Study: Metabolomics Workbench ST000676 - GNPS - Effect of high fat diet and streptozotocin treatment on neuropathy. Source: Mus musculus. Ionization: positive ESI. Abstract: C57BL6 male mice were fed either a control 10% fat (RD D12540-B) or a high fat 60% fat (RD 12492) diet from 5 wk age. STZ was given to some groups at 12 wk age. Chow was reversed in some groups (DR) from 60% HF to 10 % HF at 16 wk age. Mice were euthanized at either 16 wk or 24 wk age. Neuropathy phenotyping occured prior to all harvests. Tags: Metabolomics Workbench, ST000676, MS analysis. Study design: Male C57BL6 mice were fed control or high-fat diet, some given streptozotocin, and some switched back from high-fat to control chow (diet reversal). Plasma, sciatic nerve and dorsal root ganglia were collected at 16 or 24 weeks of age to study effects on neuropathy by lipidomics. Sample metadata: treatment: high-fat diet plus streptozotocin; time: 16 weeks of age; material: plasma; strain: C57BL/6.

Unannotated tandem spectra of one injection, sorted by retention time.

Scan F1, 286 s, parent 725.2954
Vs (50-100%): 643.2911 / 725.2931 | M (4-15%): 624.3187 / 684.2346 / 623.3249

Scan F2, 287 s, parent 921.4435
Vs (50-100%): 643.2923 / 921.4442 | S (15-50%): 301.1393

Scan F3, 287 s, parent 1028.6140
Vs (50-100%): 621.3096 | S (15-50%): 638.3368 / 1028.6127 | M (4-15%): 565.2456

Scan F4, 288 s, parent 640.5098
Vs (50-100%): 623.3143 | S (15-50%): 567.2526 / 511.1901 / 510.1874 | M (4-15%): 566.2501 / 455.1278 / 622.3126 / 454.1251 / 336.1798

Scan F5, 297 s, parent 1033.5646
Vs (50-100%): 1033.5676 / 413.2658 | S (15-50%): 643.2905

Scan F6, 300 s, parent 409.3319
Vs (50-100%): 392.2862 / 149.0227 | S (15-50%): 150.0253 / 409.3318 | M (4-15%): 167.0338 / 280.1625 / 168.0353 / 262.1542 / 391.3091 / 71.0862

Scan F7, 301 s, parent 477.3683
Vs (50-100%): 59.0629 | S (15-50%): 460.2710 / 417.1674 / 271.2020 / 335.1879 / 279.1144 / 417.1549 / 239.1356 / 223.0442 | M (4-15%): 460.2900 / 460.3221 / 403.3506 / 361.1176 / 417.3525

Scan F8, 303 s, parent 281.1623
Vs (50-100%): 151.0279 / 150.0262 / 149.0216 | S (15-50%): 281.1628 / 207.0904 | M (4-15%): 206.0886

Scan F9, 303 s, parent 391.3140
Vs (50-100%): 149.0232 | M (4-15%): 167.0338 / 279.1598

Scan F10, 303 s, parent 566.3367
Vs (50-100%): 549.3113 | S (15-50%): 493.2487 / 399.2907 | M (4-15%): 437.1894 / 566.3349

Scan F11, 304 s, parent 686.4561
Vs (50-100%): 391.2844 | S (15-50%): 279.1556 / 149.0218 | M (4-15%): 645.3002 / 205.0859 / 167.0330

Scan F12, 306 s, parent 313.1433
Vs (50-100%): 149.0222 / 91.0548 / 313.1460 | S (15-50%): 205.0817 | M (4-15%): 239.0716

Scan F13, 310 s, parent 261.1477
Vs (50-100%): 99.9785 / 98.9745 / 158.9972 | S (15-50%): 242.9393 / 201.0318 / 160.0195 / 160.0430 / 243.1659 / 140.0035 / 201.0658 | M (4-15%): 140.9927 / 244.1761 / 149.0217 / 71.9488

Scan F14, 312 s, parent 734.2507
Vs (50-100%): 616.1765 | S (15-50%): 674.2278 | M (4-15%): 734.2474 / 456.3144 / 638.1583 / 455.3086 / 632.1725

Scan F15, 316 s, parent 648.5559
Vs (50-100%): 391.2832 / 373.2724 / 355.2624 / 648.5539 | M (4-15%): 631.5248 / 337.2508 / 613.5176

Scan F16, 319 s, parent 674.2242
Vs (50-100%): 616.1724 | S (15-50%): 614.1802 / 674.2312

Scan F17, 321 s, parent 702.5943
Vs (50-100%): 184.0723 | S (15-50%): 185.0754 | M (4-15%): 684.5526

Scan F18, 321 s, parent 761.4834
Vs (50-100%): 761.4800 / 219.1729 | S (15-50%): 688.3939 / 744.4597 / 632.3322 / 703.5638 | M (4-15%): 184.0720 | W (0-4%): 723.5362 / 179.1053 / 163.1103

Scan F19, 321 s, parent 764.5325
Vs (50-100%): 764.5294 | S (15-50%): 579.5314 / 337.2740 / 617.1824 / 729.5198 | M (4-15%): 413.2675 / 746.4835 / 746.5328 / 691.4025 / 711.5021 / 617.2190 / 747.5384 / 143.1550 / 571.5148

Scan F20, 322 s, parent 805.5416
Vs (50-100%): 805.5473 | S (15-50%): 723.5369 | M (4-15%): 184.0713 / 664.4590 / 414.2653 / 415.2709 | W (0-4%): 413.2615 / 540.4800 / 199.1329 / 185.0793

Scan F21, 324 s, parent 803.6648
Vs (50-100%): 413.2656 / 803.6586 | S (15-50%): 184.0725 / 786.5073

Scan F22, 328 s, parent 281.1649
Vs (50-100%): 151.0277 / 150.0260 / 149.0225 | S (15-50%): 281.1645 / 207.0910 | M (4-15%): 206.0895 / 205.0835 / 121.0267

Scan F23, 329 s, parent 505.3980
Vs (50-100%): 505.3966 | S (15-50%): 59.0624 | M (4-15%): 445.3735 / 167.0683 / 470.3610 / 487.3910 | W (0-4%): 209.0778 / 167.0793 / 488.3739 / 487.3683 / 445.3525 / 433.3701 / 427.3474 / 427.3624

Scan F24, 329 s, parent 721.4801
Vs (50-100%): 184.0734 / 721.4705 | M (4-15%): 617.1883 / 653.4423 / 616.1880 / 616.1644

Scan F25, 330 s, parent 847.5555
Vs (50-100%): 847.5558 | S (15-50%): 787.5244 / 830.5266 | M (4-15%): 770.5174 / 552.3454 / 219.1742 | W (0-4%): 574.2595 / 785.4689 / 664.5396 / 830.4970 / 802.5064 / 612.3773 / 606.2799 / 788.5294

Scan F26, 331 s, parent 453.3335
Vs (50-100%): 453.3348 | S (15-50%): 187.0371 | M (4-15%): 435.3775 / 352.3637 / 435.4000 | W (0-4%): 102.1283 / 183.0825 / 192.1066

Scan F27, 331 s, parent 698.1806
Vs (50-100%): 638.1561 / 698.1780 | S (15-50%): 594.1667 | M (4-15%): 521.1335 / 656.1613

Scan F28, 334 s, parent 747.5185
Vs (50-100%): 301.1394 / 747.5204 / 469.3619 | S (15-50%): 689.5587 | M (4-15%): 184.0713 / 469.3223 / 743.5717

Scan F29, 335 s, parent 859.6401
Vs (50-100%): 413.2652 | S (15-50%): 469.3612

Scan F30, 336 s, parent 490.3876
Vs (50-100%): 490.3827 / 100.1131 | M (4-15%): 391.2784 / 165.0885 | W (0-4%): 391.2938 / 365.3685 / 59.0606

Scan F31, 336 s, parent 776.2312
Vs (50-100%): 776.2292 | S (15-50%): 717.4452 / 593.4510 / 355.0674 / 371.1019 / 445.1203 | M (4-15%): 429.0910 / 741.1962 / 184.0733 / 281.0510 / 503.1125 / 341.0178 / 730.5308 / 519.1352

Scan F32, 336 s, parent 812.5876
Vs (50-100%): 754.5363 / 812.5801 | M (4-15%): 184.0716 / 752.5171 / 804.5402

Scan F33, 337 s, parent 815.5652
Vs (50-100%): 219.1725 / 804.5516 | S (15-50%): 233.1884 / 798.5454 | M (4-15%): 184.0713 / 757.5467 / 755.5172 / 767.4621 / 756.4481 / 505.2312 / 804.6086 / 362.1753 / 643.4800 / 756.5545

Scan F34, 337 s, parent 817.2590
Vs (50-100%): 730.5374 / 817.2607 / 219.1720 | S (15-50%): 184.0719 / 800.5096 / 179.1040 / 688.3908 / 744.4562 / 800.5398 | M (4-15%): 582.3399 / 470.2296 / 564.3409 / 744.4843 / 526.2972

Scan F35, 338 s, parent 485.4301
Vs (50-100%): 485.4288 | S (15-50%): 59.0635 | M (4-15%): 313.2767 / 383.1125 | W (0-4%): 467.4413 / 463.7578 / 450.4476

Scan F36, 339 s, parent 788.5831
Vs (50-100%): 730.5339 / 788.5723 | M (4-15%): 184.0727

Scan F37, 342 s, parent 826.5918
Vs (50-100%): 767.4619 / 643.4696 | S (15-50%): 808.5849 | M (4-15%): 184.0725 / 621.4891

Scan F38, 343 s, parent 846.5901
Vs (50-100%): 846.5815 | S (15-50%): 759.5600 | M (4-15%): 551.3265 / 758.5555 / 778.5405 | W (0-4%): 568.3541 / 184.0735 / 787.4720 / 59.0623 / 757.5754 / 663.4887 / 495.2662 / 843.8657 / 719.4633

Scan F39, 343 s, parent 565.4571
Vs (50-100%): 565.4595 / 489.3972 | S (15-50%): 59.0613 / 429.3765 | M (4-15%): 505.4471 / 177.0913 / 547.4520

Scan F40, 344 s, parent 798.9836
Vs (50-100%): 391.2840 | S (15-50%): 184.0703 / 739.5560 / 392.2876 / 149.0212 | M (4-15%): 780.5607 / 778.5431 / 261.1467 / 781.5567 / 279.1623 / 149.0389

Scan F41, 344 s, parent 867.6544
Vs (50-100%): 780.5516 | M (4-15%): 867.6509 / 184.0729 / 590.5235

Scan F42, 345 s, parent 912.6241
Vs (50-100%): 854.5690 | S (15-50%): 912.6174 | M (4-15%): 184.0710

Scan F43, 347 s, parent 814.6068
Vs (50-100%): 756.5547 | M (4-15%): 184.0729 / 755.4649 / 631.4707

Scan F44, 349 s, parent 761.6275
Vs (50-100%): 703.5755 | S (15-50%): 761.6162 / 184.0732

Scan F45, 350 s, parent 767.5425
Vs (50-100%): 767.5486 | S (15-50%): 756.5513 | M (4-15%): 184.0732 / 626.5195 / 726.5609 / 725.5487 / 704.5798 | W (0-4%): 727.5591 / 644.4475 / 725.5848 / 705.5834 / 757.5532 / 626.5432 / 719.4449

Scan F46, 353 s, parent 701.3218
Vs (50-100%): 184.0690 / 684.4556 | S (15-50%): 184.0755 / 549.4152 / 621.3716 / 603.5131 | M (4-15%): 550.3816 / 184.0930 / 415.3391

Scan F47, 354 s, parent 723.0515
Vs (50-100%): 723.0477 | M (4-15%): 502.4957 | W (0-4%): 693.5285 / 520.5087 / 463.3007 / 503.4895 / 521.5020 / 346.0056 / 682.4597 / 520.4912 / 280.2691 / 184.0713 / 462.7912 / 693.4944

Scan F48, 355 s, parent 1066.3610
Vs (50-100%): 703.5709 / 704.5654 | S (15-50%): 1066.3628 / 726.5753 / 725.5546 / 704.5997 / 667.4634 | M (4-15%): 726.5346 / 804.5352 / 806.5942 / 184.0699 / 782.5609 / 727.5658

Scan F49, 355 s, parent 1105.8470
Vs (50-100%): 703.5704 / 725.5566 / 1105.8529 | S (15-50%): 704.5723 / 726.5605 / 184.0706 / 805.5634 / 782.5793 / 804.5385 | M (4-15%): 704.5976 / 726.5984 / 782.5488 / 783.5692 / 666.4991

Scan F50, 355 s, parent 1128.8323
Vs (50-100%): 1128.8373 / 725.5536 | S (15-50%): 726.5588 / 828.5421 | M (4-15%): 804.5447 / 727.5621 / 829.5432 / 667.5018 / 666.4950 / 829.5767 | W (0-4%): 782.5913

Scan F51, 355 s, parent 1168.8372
Vs (50-100%): 1168.8306 / 725.5576 | S (15-50%): 828.5498 / 804.5471 / 805.5552 / 726.5692 / 727.5587 | M (4-15%): 726.5404 / 703.5814 / 829.5757 / 666.4791 / 806.5468 / 770.4830 / 806.5785

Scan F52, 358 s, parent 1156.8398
Vs (50-100%): 778.5386 / 725.5527 / 779.5396 / 804.5540 | S (15-50%): 726.5590 / 805.5518 / 806.5508 / 728.5234 / 766.5525 / 703.5684 / 828.5322 | M (4-15%): 727.5627 / 756.5546 / 726.5880

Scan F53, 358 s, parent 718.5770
Vs (50-100%): 718.5715 / 556.5287 | S (15-50%): 616.1772 / 538.5188 | M (4-15%): 700.5643 / 184.0727 | W (0-4%): 520.4950 / 617.1938 / 282.2806

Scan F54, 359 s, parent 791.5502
Vs (50-100%): 778.5366 / 184.0730 / 782.5690 / 783.5737 | S (15-50%): 370.3558 / 369.3540 / 404.3900 / 405.3935 / 719.4670 / 779.5417 | M (4-15%): 732.4634 / 745.4819 / 733.5526 / 595.4761

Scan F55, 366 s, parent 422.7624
Vs (50-100%): 367.1925 | S (15-50%): 422.7606 | M (4-15%): 295.1864

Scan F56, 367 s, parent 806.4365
Vs (50-100%): 184.0715 | S (15-50%): 803.9977 | M (4-15%): 124.9984 / 184.8551 / 496.3389 / 185.0632 / 550.3283 / 86.0966 / 185.1663 / 478.3268

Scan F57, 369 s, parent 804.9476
Vs (50-100%): 184.0728 | S (15-50%): 621.4896 / 745.4841 | M (4-15%): 745.4575 / 782.5554 / 185.0774 / 782.5984 / 784.5708 / 786.5714 / 784.6019 / 785.5767 / 645.4532 / 746.4597 / 780.5315

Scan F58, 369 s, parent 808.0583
Vs (50-100%): 184.0723 | S (15-50%): 185.0751 | M (4-15%): 124.9996 / 186.0768 / 804.9932

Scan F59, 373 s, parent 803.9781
Vs (50-100%): 621.4816 / 745.4761 | S (15-50%): 758.5689 / 783.5720 / 184.0725 / 782.5692 | M (4-15%): 784.5783 / 599.5026 / 759.5689

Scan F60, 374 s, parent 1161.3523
Vs (50-100%): 782.5675 / 758.5684 | S (15-50%): 783.5733 / 780.5517 / 759.5744 | M (4-15%): 781.5516 / 1161.3444 / 805.5559 / 804.5546 / 184.0723

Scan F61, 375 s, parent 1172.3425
Vs (50-100%): 804.5533 / 782.5674 / 780.5527 | S (15-50%): 1172.3376 / 758.5663 | M (4-15%): 805.5398 / 781.5545 / 783.5721 / 805.5698 / 184.0731 / 745.4903

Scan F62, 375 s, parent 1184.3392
Vs (50-100%): 804.5517 | S (15-50%): 782.5706 / 1184.3386 / 805.5571 | M (4-15%): 828.5491 / 745.4800 / 621.4944 / 758.5798 / 806.5400 / 184.0724 / 783.5534 / 780.5618

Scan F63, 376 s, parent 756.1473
Vs (50-100%): 184.0713 | M (4-15%): 567.5261 / 520.3390 / 185.0792

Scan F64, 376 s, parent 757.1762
Vs (50-100%): 184.0732 | M (4-15%): 575.5127 / 629.4442 / 185.0764

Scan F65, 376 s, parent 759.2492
Vs (50-100%): 184.0723 | S (15-50%): 185.0746 / 757.1529 | M (4-15%): 124.9997 / 184.9612 / 86.0975 / 184.8566 / 496.3389

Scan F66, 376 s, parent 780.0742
Vs (50-100%): 759.5739 / 758.5719 / 721.4788 | S (15-50%): 184.0732 / 597.4851 / 760.5750 | M (4-15%): 575.5071 / 185.0763 / 146.9818

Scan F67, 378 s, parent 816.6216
Vs (50-100%): 758.5691 | S (15-50%): 816.6204 | M (4-15%): 184.0726

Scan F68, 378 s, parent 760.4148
Vs (50-100%): 184.0721 / 185.0749 | S (15-50%): 186.0767 | M (4-15%): 758.1500 / 124.9996

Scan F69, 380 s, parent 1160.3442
Vs (50-100%): 780.5500 / 1160.3359 / 758.5724 | S (15-50%): 804.5493 / 781.5494 / 782.5653 | M (4-15%): 721.4631 / 721.4915 / 184.0731 / 759.5594 / 759.5987

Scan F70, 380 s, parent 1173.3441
Vs (50-100%): 780.5466 / 758.5681 / 1173.3446 | S (15-50%): 830.5602 / 808.5803 / 781.5488 | M (4-15%): 782.5699 / 804.5524 / 806.5676 / 784.5867 / 831.5675 / 759.5658 / 184.0735 / 721.4783

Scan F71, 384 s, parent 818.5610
Vs (50-100%): 184.0725 / 806.5625 / 760.5786 | S (15-50%): 784.5824 / 809.5817 / 810.5936 / 785.5829 | M (4-15%): 808.5731 / 807.5763 / 811.5955 / 629.5486 / 623.5027 / 771.5189 / 771.4908

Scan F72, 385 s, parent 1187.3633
Vs (50-100%): 806.5645 / 784.5822 | S (15-50%): 1187.3583 / 807.5697 | M (4-15%): 785.5876 / 747.4917 / 184.0731 / 808.5740 / 782.5642

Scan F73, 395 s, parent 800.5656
Vs (50-100%): 742.5732 | S (15-50%): 184.0728 / 773.5847 | M (4-15%): 772.5803 / 794.5608 / 185.0756 / 186.0776 / 772.6077 / 659.5498 / 768.5809

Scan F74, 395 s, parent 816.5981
Vs (50-100%): 816.5956 | S (15-50%): 758.5651 | M (4-15%): 184.0725 / 760.5758 / 756.5507 | W (0-4%): 759.5692 / 675.5379 / 605.5482 / 810.5963

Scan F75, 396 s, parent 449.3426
Vs (50-100%): 449.3376 | S (15-50%): 59.0633

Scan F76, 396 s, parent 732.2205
Vs (50-100%): 184.0730 | M (4-15%): 185.0762 / 714.5955

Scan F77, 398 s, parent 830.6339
Vs (50-100%): 772.5846 | M (4-15%): 184.0732 / 771.4944 / 647.4998

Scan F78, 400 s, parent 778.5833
Vs (50-100%): 778.5850 | S (15-50%): 579.5324 | M (4-15%): 637.5207 / 760.5963 / 184.0719 / 761.5914 | W (0-4%): 598.5577 / 762.6011 / 773.5973

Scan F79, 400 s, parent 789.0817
Vs (50-100%): 782.5647 / 184.0732 / 783.5729 / 760.5806 / 761.5821 | S (15-50%): 789.0764 / 757.5167 | M (4-15%): 758.5225 / 784.5905 / 762.5817 / 599.4952 / 185.0774 / 783.5257 / 762.6155

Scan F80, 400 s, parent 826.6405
Vs (50-100%): 768.5931 | S (15-50%): 184.0724 | M (4-15%): 766.5952

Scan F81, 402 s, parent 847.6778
Vs (50-100%): 760.5854 | M (4-15%): 184.0727

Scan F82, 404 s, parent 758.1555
Vs (50-100%): 184.0728 | M (4-15%): 185.0756

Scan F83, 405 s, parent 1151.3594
Vs (50-100%): 782.5604 / 760.5816 | S (15-50%): 760.5571 | M (4-15%): 761.5931 / 794.6033 / 856.6061

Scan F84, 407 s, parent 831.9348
Vs (50-100%): 811.6044 / 810.5983 | S (15-50%): 184.0732 / 773.5095 / 649.5183 / 812.6041 | M (4-15%): 808.5828 / 786.6038

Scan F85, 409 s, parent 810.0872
Vs (50-100%): 184.0723 | S (15-50%): 808.0162 | M (4-15%): 124.9997 / 524.3721 / 184.9610 / 185.1676 / 184.8561 / 86.0974 / 526.3292

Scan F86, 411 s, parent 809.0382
Vs (50-100%): 184.0719 / 786.5990 / 749.5093 / 625.5161 / 788.6090 | S (15-50%): 787.6028 / 750.5106 / 789.6146 / 626.5200 | M (4-15%): 603.5346 / 773.5087 / 649.5195 / 790.6110 / 146.9808

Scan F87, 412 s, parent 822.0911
Vs (50-100%): 810.6000 / 811.6028 | S (15-50%): 184.0726 / 822.0899 | M (4-15%): 773.5093 / 649.5167 / 774.5112 / 812.6129 / 650.5106

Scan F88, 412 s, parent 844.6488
Vs (50-100%): 786.6002 | S (15-50%): 844.6514 | M (4-15%): 184.0722

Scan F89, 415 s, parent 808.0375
Vs (50-100%): 749.5078 / 625.5166 / 787.6035 / 786.5991 | S (15-50%): 184.0729 / 788.6073 / 603.5341 | M (4-15%): 146.9812 / 806.0004

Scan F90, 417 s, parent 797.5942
Vs (50-100%): 786.5999 | S (15-50%): 184.0725 | M (4-15%): 749.5051 / 787.6050 / 625.5173 / 628.5364

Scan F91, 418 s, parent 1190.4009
Vs (50-100%): 808.5785 / 786.5929 | S (15-50%): 809.5871 | M (4-15%): 787.6035 / 184.0731 / 749.4977
